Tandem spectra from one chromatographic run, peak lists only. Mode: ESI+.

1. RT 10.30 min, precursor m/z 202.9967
mz 84.960 abund 11
mz 92.946 abund 14
mz 94.941 abund 11
mz 102.947 abund 10
mz 114.956 abund 11
mz 114.973 abund 10
mz 116.970 abund 13
mz 117.981 abund 10
mz 118.974 abund 28
mz 132.966 abund 30
mz 133.948 abund 15
mz 133.975 abund 37
mz 134.989 abund 22
mz 135.979 abund 13
mz 136.986 abund 100
mz 139.986 abund 14
mz 149.989 abund 14
mz 150.981 abund 18
mz 151.987 abund 10
mz 154.006 abund 14
mz 156.981 abund 12
mz 158.966 abund 14
mz 159.969 abund 13
mz 165.995 abund 14
mz 176.971 abund 13
mz 177.987 abund 14
mz 178.966 abund 12
mz 179.977 abund 59
mz 180.884 abund 16
mz 180.980 abund 13
mz 181.073 abund 17
mz 189.002 abund 13
mz 196.969 abund 20
mz 197.038 abund 21
mz 197.991 abund 16
mz 198.971 abund 18

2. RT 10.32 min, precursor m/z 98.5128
mz 87.005 abund 43
mz 88.005 abund 9
mz 90.948 abund 4
mz 96.010 abund 100
mz 97.011 abund 72

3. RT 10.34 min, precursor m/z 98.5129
mz 87.005 abund 58
mz 88.004 abund 4
mz 88.024 abund 5
mz 95.012 abund 8
mz 96.010 abund 100
mz 97.011 abund 35

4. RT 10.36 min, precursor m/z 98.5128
mz 78.002 abund 4
mz 87.005 abund 49
mz 90.948 abund 5
mz 95.013 abund 4
mz 96.010 abund 100
mz 97.011 abund 19

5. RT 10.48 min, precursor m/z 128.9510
mz 74.953 abund 19
mz 88.954 abund 15
mz 90.948 abund 17
mz 106.982 abund 13
mz 112.017 abund 23
mz 114.027 abund 13
mz 114.973 abund 100
mz 118.969 abund 28
mz 121.954 abund 14
mz 124.968 abund 7
mz 126.032 abund 20
mz 126.970 abund 11
mz 128.952 abund 80

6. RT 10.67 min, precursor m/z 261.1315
mz 84.046 abund 8
mz 137.968 abund 10
mz 149.057 abund 4
mz 151.909 abund 5
mz 186.939 abund 11
mz 204.951 abund 8
mz 214.953 abund 10
mz 218.915 abund 8
mz 224.957 abund 6
mz 225.891 abund 6
mz 231.895 abund 10
mz 231.923 abund 9
mz 237.946 abund 4
mz 241.911 abund 8
mz 245.910 abund 2
mz 251.959 abund 7
mz 254.862 abund 7
mz 259.114 abund 4
mz 261.131 abund 100

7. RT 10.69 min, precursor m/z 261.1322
mz 85.101 abund 12
mz 87.045 abund 8
mz 133.966 abund 10
mz 134.974 abund 8
mz 159.968 abund 6
mz 160.909 abund 9
mz 165.922 abund 8
mz 169.920 abund 9
mz 175.976 abund 10
mz 196.876 abund 11
mz 202.126 abund 12
mz 204.956 abund 10
mz 208.877 abund 7
mz 214.923 abund 8
mz 215.902 abund 12
mz 220.911 abund 17
mz 226.897 abund 6
mz 237.035 abund 9
mz 237.936 abund 10
mz 242.956 abund 12
mz 255.919 abund 7
mz 257.881 abund 10
mz 261.130 abund 100

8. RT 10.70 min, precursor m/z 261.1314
mz 136.959 abund 10
mz 155.973 abund 8
mz 163.107 abund 9
mz 174.963 abund 11
mz 181.924 abund 9
mz 186.931 abund 7
mz 197.872 abund 7
mz 198.932 abund 8
mz 201.924 abund 12
mz 203.921 abund 9
mz 204.921 abund 11
mz 207.760 abund 7
mz 210.990 abund 4
mz 212.874 abund 5
mz 213.908 abund 8
mz 232.895 abund 5
mz 234.924 abund 6
mz 235.872 abund 9
mz 237.895 abund 5
mz 246.890 abund 10
mz 248.986 abund 10
mz 254.869 abund 7
mz 258.149 abund 3
mz 261.131 abund 100

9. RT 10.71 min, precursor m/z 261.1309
mz 85.102 abund 9
mz 102.956 abund 6
mz 124.960 abund 9
mz 127.885 abund 8
mz 180.936 abund 11
mz 190.095 abund 5
mz 214.921 abund 6
mz 215.901 abund 9
mz 219.935 abund 5
mz 224.985 abund 7
mz 226.893 abund 15
mz 234.986 abund 6
mz 237.948 abund 3
mz 238.868 abund 9
mz 253.875 abund 7
mz 259.076 abund 6
mz 259.108 abund 7
mz 261.130 abund 100

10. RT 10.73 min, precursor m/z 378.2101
mz 96.899 abund 6
mz 107.090 abund 8
mz 146.983 abund 12
mz 165.970 abund 7
mz 170.969 abund 6
mz 175.006 abund 6
mz 217.801 abund 6
mz 237.019 abund 8
mz 246.034 abund 7
mz 247.099 abund 6
mz 252.062 abund 10
mz 254.094 abund 7
mz 255.069 abund 6
mz 255.090 abund 6
mz 258.092 abund 7
mz 258.922 abund 7
mz 262.061 abund 10
mz 277.794 abund 7
mz 285.718 abund 6
mz 314.158 abund 7
mz 330.818 abund 9
mz 333.161 abund 8
mz 334.164 abund 7
mz 334.755 abund 7
mz 334.821 abund 6
mz 335.164 abund 21
mz 337.184 abund 15
mz 344.310 abund 7
mz 351.170 abund 11
mz 352.842 abund 7
mz 353.183 abund 23
mz 353.885 abund 11
mz 353.925 abund 8
mz 354.181 abund 7
mz 355.193 abund 100
mz 356.202 abund 13

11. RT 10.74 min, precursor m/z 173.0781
mz 89.940 abund 8
mz 117.016 abund 12
mz 118.910 abund 12
mz 125.005 abund 7
mz 125.957 abund 14
mz 128.985 abund 12
mz 130.967 abund 39
mz 131.934 abund 36
mz 131.973 abund 16
mz 132.959 abund 10
mz 137.963 abund 13
mz 140.953 abund 15
mz 143.995 abund 11
mz 144.937 abund 10
mz 144.981 abund 16
mz 148.978 abund 99
mz 149.810 abund 13
mz 149.939 abund 36
mz 149.980 abund 23
mz 150.014 abund 100
mz 150.972 abund 31
mz 151.966 abund 12
mz 154.083 abund 12
mz 155.979 abund 23
mz 167.949 abund 45
mz 167.989 abund 21
mz 173.079 abund 98

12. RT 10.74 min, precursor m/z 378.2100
mz 165.003 abund 7
mz 169.033 abund 6
mz 180.902 abund 7
mz 180.999 abund 7
mz 189.046 abund 6
mz 196.979 abund 8
mz 199.002 abund 7
mz 204.948 abund 9
mz 219.040 abund 6
mz 234.035 abund 8
mz 255.078 abund 6
mz 267.872 abund 7
mz 275.069 abund 10
mz 276.908 abund 7
mz 281.852 abund 8
mz 306.807 abund 8
mz 313.846 abund 7
mz 331.856 abund 7
mz 333.013 abund 7
mz 334.877 abund 7
mz 335.165 abund 29
mz 335.836 abund 6
mz 336.168 abund 8
mz 336.403 abund 6
mz 337.116 abund 9
mz 337.163 abund 6
mz 338.871 abund 6
mz 349.224 abund 10
mz 354.184 abund 6
mz 355.194 abund 100
mz 356.192 abund 25
mz 356.330 abund 8
mz 357.197 abund 6
mz 358.270 abund 7
mz 375.208 abund 7
mz 376.246 abund 7

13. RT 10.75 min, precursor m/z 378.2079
mz 100.968 abund 4
mz 109.108 abund 6
mz 131.980 abund 4
mz 138.988 abund 6
mz 148.003 abund 4
mz 150.009 abund 4
mz 152.040 abund 4
mz 179.051 abund 4
mz 180.991 abund 5
mz 227.195 abund 4
mz 275.876 abund 4
mz 277.062 abund 4
mz 279.083 abund 4
mz 315.913 abund 4
mz 318.865 abund 5
mz 329.335 abund 4
mz 330.867 abund 4
mz 331.856 abund 6
mz 332.151 abund 5
mz 333.178 abund 6
mz 334.151 abund 8
mz 335.165 abund 21
mz 336.175 abund 4
mz 336.837 abund 4
mz 337.177 abund 4
mz 337.663 abund 4
mz 351.192 abund 7
mz 352.170 abund 9
mz 353.187 abund 7
mz 353.209 abund 9
mz 354.187 abund 9
mz 355.194 abund 100
mz 356.199 abund 26
mz 356.804 abund 6
mz 357.206 abund 4
mz 361.319 abund 6

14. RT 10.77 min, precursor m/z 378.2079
mz 128.991 abund 8
mz 133.968 abund 10
mz 160.950 abund 9
mz 164.996 abund 22
mz 183.979 abund 9
mz 203.050 abund 8
mz 210.049 abund 10
mz 227.202 abund 14
mz 241.050 abund 12
mz 243.067 abund 14
mz 254.034 abund 10
mz 255.071 abund 18
mz 256.032 abund 9
mz 259.149 abund 9
mz 289.851 abund 8
mz 302.106 abund 10
mz 313.143 abund 16
mz 318.324 abund 9
mz 329.343 abund 9
mz 330.815 abund 10
mz 331.140 abund 8
mz 333.141 abund 11
mz 334.855 abund 9
mz 335.164 abund 36
mz 336.175 abund 21
mz 337.170 abund 16
mz 340.279 abund 8
mz 349.853 abund 11
mz 351.883 abund 10
mz 352.834 abund 11
mz 353.188 abund 36
mz 354.178 abund 11
mz 355.192 abund 100
mz 356.197 abund 44
mz 359.833 abund 8
mz 373.221 abund 10

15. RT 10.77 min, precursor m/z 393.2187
mz 113.963 abund 16
mz 116.927 abund 18
mz 144.995 abund 16
mz 149.020 abund 22
mz 150.986 abund 17
mz 151.014 abund 20
mz 160.021 abund 16
mz 176.009 abund 17
mz 192.991 abund 19
mz 195.965 abund 17
mz 201.033 abund 17
mz 201.988 abund 17
mz 205.994 abund 24
mz 210.027 abund 19
mz 219.031 abund 21
mz 221.104 abund 17
mz 228.936 abund 17
mz 231.069 abund 19
mz 248.898 abund 16
mz 265.104 abund 17
mz 279.112 abund 21
mz 283.099 abund 63
mz 307.131 abund 16
mz 311.120 abund 17
mz 312.821 abund 24
mz 325.143 abund 39
mz 327.165 abund 32
mz 329.168 abund 46
mz 330.174 abund 19
mz 330.825 abund 16
mz 339.814 abund 16
mz 340.733 abund 17
mz 347.186 abund 100
mz 365.208 abund 33
mz 371.215 abund 16
mz 393.219 abund 17

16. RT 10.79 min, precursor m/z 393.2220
mz 84.961 abund 12
mz 116.964 abund 11
mz 134.990 abund 11
mz 148.994 abund 12
mz 160.999 abund 11
mz 189.034 abund 11
mz 194.132 abund 10
mz 198.955 abund 11
mz 210.915 abund 13
mz 256.074 abund 26
mz 269.788 abund 11
mz 270.092 abund 16
mz 286.091 abund 11
mz 298.118 abund 13
mz 302.878 abund 11
mz 303.353 abund 14
mz 309.146 abund 10
mz 310.857 abund 18
mz 317.389 abund 16
mz 321.091 abund 11
mz 325.145 abund 30
mz 327.159 abund 19
mz 329.174 abund 39
mz 334.150 abund 13
mz 336.169 abund 17
mz 336.848 abund 11
mz 337.925 abund 10
mz 347.187 abund 85
mz 349.184 abund 10
mz 352.180 abund 21
mz 352.270 abund 11
mz 359.777 abund 12
mz 365.197 abund 100
mz 366.166 abund 11
mz 366.205 abund 17
mz 388.806 abund 11

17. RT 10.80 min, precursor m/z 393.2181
mz 85.104 abund 14
mz 129.056 abund 11
mz 134.989 abund 12
mz 140.999 abund 13
mz 150.970 abund 17
mz 162.967 abund 14
mz 169.999 abund 12
mz 178.975 abund 11
mz 203.054 abund 18
mz 213.989 abund 11
mz 229.033 abund 11
mz 251.060 abund 11
mz 265.026 abund 12
mz 309.274 abund 16
mz 324.131 abund 11
mz 325.093 abund 11
mz 325.141 abund 12
mz 327.165 abund 50
mz 329.174 abund 12
mz 331.207 abund 13
mz 336.967 abund 11
mz 338.253 abund 12
mz 346.325 abund 13
mz 347.187 abund 100
mz 352.176 abund 19
mz 353.196 abund 11
mz 354.191 abund 13
mz 358.828 abund 12
mz 363.207 abund 10
mz 365.202 abund 73
mz 366.152 abund 10
mz 370.210 abund 12
mz 371.188 abund 13
mz 378.322 abund 15
mz 383.341 abund 11
mz 391.193 abund 11

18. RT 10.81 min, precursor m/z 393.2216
mz 93.073 abund 16
mz 95.088 abund 15
mz 106.981 abund 14
mz 127.997 abund 16
mz 151.974 abund 22
mz 165.002 abund 39
mz 165.974 abund 17
mz 183.010 abund 15
mz 189.033 abund 20
mz 196.995 abund 14
mz 211.074 abund 13
mz 239.071 abund 13
mz 254.832 abund 13
mz 255.077 abund 16
mz 263.264 abund 14
mz 272.107 abund 13
mz 281.122 abund 13
mz 303.107 abund 22
mz 304.870 abund 14
mz 311.314 abund 14
mz 327.161 abund 59
mz 329.181 abund 57
mz 333.862 abund 14
mz 334.155 abund 19
mz 335.165 abund 20
mz 338.838 abund 19
mz 347.192 abund 100
mz 347.779 abund 15
mz 348.191 abund 39
mz 350.825 abund 14
mz 363.280 abund 13
mz 365.202 abund 44
mz 366.215 abund 16
mz 367.211 abund 34
mz 370.206 abund 16
mz 371.103 abund 15

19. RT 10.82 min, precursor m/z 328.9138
mz 89.059 abund 6
mz 95.087 abund 12
mz 102.960 abund 9
mz 129.865 abund 8
mz 143.878 abund 8
mz 166.978 abund 8
mz 172.871 abund 11
mz 180.886 abund 8
mz 190.872 abund 12
mz 208.885 abund 12
mz 215.908 abund 16
mz 224.899 abund 12
mz 226.892 abund 36
mz 231.894 abund 7
mz 236.881 abund 14
mz 237.894 abund 8
mz 245.227 abund 19
mz 245.899 abund 11
mz 246.867 abund 8
mz 251.857 abund 14
mz 254.908 abund 7
mz 259.837 abund 8
mz 259.907 abund 8
mz 261.916 abund 7
mz 263.907 abund 33
mz 272.869 abund 7
mz 280.892 abund 19
mz 281.916 abund 16
mz 282.884 abund 100
mz 286.968 abund 19
mz 289.788 abund 10
mz 298.881 abund 8
mz 298.976 abund 8
mz 305.899 abund 14
mz 316.345 abund 7
mz 327.221 abund 13

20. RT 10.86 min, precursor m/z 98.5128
mz 87.005 abund 62
mz 90.949 abund 4
mz 95.012 abund 3
mz 96.010 abund 100
mz 97.012 abund 4

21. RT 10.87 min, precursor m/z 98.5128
mz 86.012 abund 4
mz 87.005 abund 43
mz 90.947 abund 4
mz 95.012 abund 6
mz 96.010 abund 100

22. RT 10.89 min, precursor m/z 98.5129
mz 87.005 abund 55
mz 90.948 abund 11
mz 95.013 abund 12
mz 96.010 abund 100

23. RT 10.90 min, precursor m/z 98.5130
mz 86.965 abund 5
mz 87.006 abund 65
mz 88.027 abund 3
mz 90.948 abund 9
mz 94.028 abund 3
mz 95.014 abund 3
mz 96.010 abund 100
mz 96.106 abund 4

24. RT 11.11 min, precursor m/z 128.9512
mz 108.957 abund 53
mz 112.112 abund 42
mz 114.972 abund 100
mz 124.967 abund 52

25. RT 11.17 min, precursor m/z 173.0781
mz 86.097 abund 13
mz 89.061 abund 13
mz 89.938 abund 19
mz 90.903 abund 4
mz 99.044 abund 6
mz 102.948 abund 8
mz 113.954 abund 13
mz 125.962 abund 9
mz 126.925 abund 11
mz 131.014 abund 15
mz 143.978 abund 17
mz 146.932 abund 12
mz 148.977 abund 97
mz 149.939 abund 19
mz 150.013 abund 100
mz 150.070 abund 8
mz 150.936 abund 17
mz 167.951 abund 14
mz 168.955 abund 21
mz 173.081 abund 83

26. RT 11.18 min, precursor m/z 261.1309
mz 95.086 abund 8
mz 104.018 abund 11
mz 121.039 abund 9
mz 139.070 abund 8
mz 167.985 abund 6
mz 214.930 abund 15
mz 217.000 abund 9
mz 217.133 abund 9
mz 219.934 abund 7
mz 220.975 abund 8
mz 224.036 abund 5
mz 224.888 abund 7
mz 232.091 abund 5
mz 247.093 abund 9
mz 255.920 abund 8
mz 258.070 abund 8
mz 261.132 abund 100

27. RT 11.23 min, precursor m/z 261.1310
mz 84.084 abund 6
mz 123.118 abund 4
mz 139.864 abund 6
mz 144.975 abund 4
mz 151.986 abund 3
mz 152.935 abund 4
mz 164.979 abund 5
mz 166.980 abund 9
mz 221.161 abund 6
mz 221.896 abund 5
mz 237.935 abund 4
mz 245.050 abund 5
mz 254.007 abund 11
mz 261.131 abund 100

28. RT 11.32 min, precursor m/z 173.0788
mz 86.098 abund 7
mz 89.051 abund 4
mz 90.903 abund 5
mz 108.914 abund 2
mz 118.909 abund 6
mz 122.021 abund 6
mz 125.962 abund 5
mz 130.966 abund 7
mz 131.930 abund 11
mz 142.965 abund 5
mz 143.995 abund 5
mz 148.020 abund 5
mz 148.975 abund 16
mz 149.939 abund 68
mz 149.993 abund 7
mz 150.018 abund 12
mz 151.938 abund 7
mz 153.965 abund 12
mz 167.954 abund 21
mz 173.078 abund 100

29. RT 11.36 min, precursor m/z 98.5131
mz 86.014 abund 6
mz 86.862 abund 4
mz 86.985 abund 8
mz 87.005 abund 76
mz 90.950 abund 4
mz 96.011 abund 100

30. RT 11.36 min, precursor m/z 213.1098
mz 84.963 abund 11
mz 99.081 abund 16
mz 112.120 abund 13
mz 121.103 abund 8
mz 131.930 abund 9
mz 131.975 abund 11
mz 133.084 abund 6
mz 149.940 abund 22
mz 151.061 abund 9
mz 160.916 abund 17
mz 167.811 abund 9
mz 167.949 abund 18
mz 172.965 abund 15
mz 178.168 abund 16
mz 179.141 abund 15
mz 188.925 abund 13
mz 195.097 abund 19
mz 196.124 abund 14
mz 197.133 abund 19
mz 203.023 abund 8
mz 203.920 abund 11
mz 213.111 abund 100

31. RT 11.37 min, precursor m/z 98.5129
mz 80.974 abund 6
mz 87.005 abund 100
mz 90.948 abund 15
mz 95.017 abund 13
mz 96.009 abund 92
mz 96.079 abund 3
mz 97.012 abund 8

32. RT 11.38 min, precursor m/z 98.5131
mz 86.010 abund 4
mz 87.006 abund 45
mz 90.948 abund 12
mz 95.013 abund 12
mz 96.011 abund 100
mz 97.010 abund 4

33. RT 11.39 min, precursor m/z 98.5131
mz 87.005 abund 69
mz 90.944 abund 4
mz 95.013 abund 18
mz 96.010 abund 100

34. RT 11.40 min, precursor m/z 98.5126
mz 86.007 abund 13
mz 87.005 abund 70
mz 88.027 abund 5
mz 90.948 abund 11
mz 95.013 abund 9
mz 96.010 abund 100
mz 96.058 abund 5

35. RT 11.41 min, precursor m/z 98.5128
mz 86.009 abund 11
mz 87.005 abund 60
mz 90.948 abund 10
mz 95.011 abund 9
mz 96.010 abund 100

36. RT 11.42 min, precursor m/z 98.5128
mz 87.004 abund 99
mz 90.948 abund 16
mz 96.011 abund 100

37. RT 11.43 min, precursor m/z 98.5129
mz 86.010 abund 10
mz 87.004 abund 27
mz 90.948 abund 19
mz 95.014 abund 5
mz 96.010 abund 100

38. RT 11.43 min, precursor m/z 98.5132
mz 74.954 abund 4
mz 87.004 abund 45
mz 90.950 abund 15
mz 96.012 abund 100

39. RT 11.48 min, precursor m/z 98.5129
mz 87.004 abund 47
mz 88.954 abund 7
mz 96.009 abund 100

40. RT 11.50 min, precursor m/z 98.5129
mz 78.080 abund 8
mz 84.002 abund 4
mz 86.004 abund 3
mz 87.005 abund 58
mz 87.880 abund 5
mz 90.948 abund 10
mz 94.989 abund 3
mz 95.900 abund 8
mz 96.010 abund 100
mz 97.011 abund 5

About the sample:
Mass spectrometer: maXis
This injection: method: RP C18 LC-MS/MS positive, maXis qTOF; run type: blank
Project: AMG 500 antibiotics 09222016
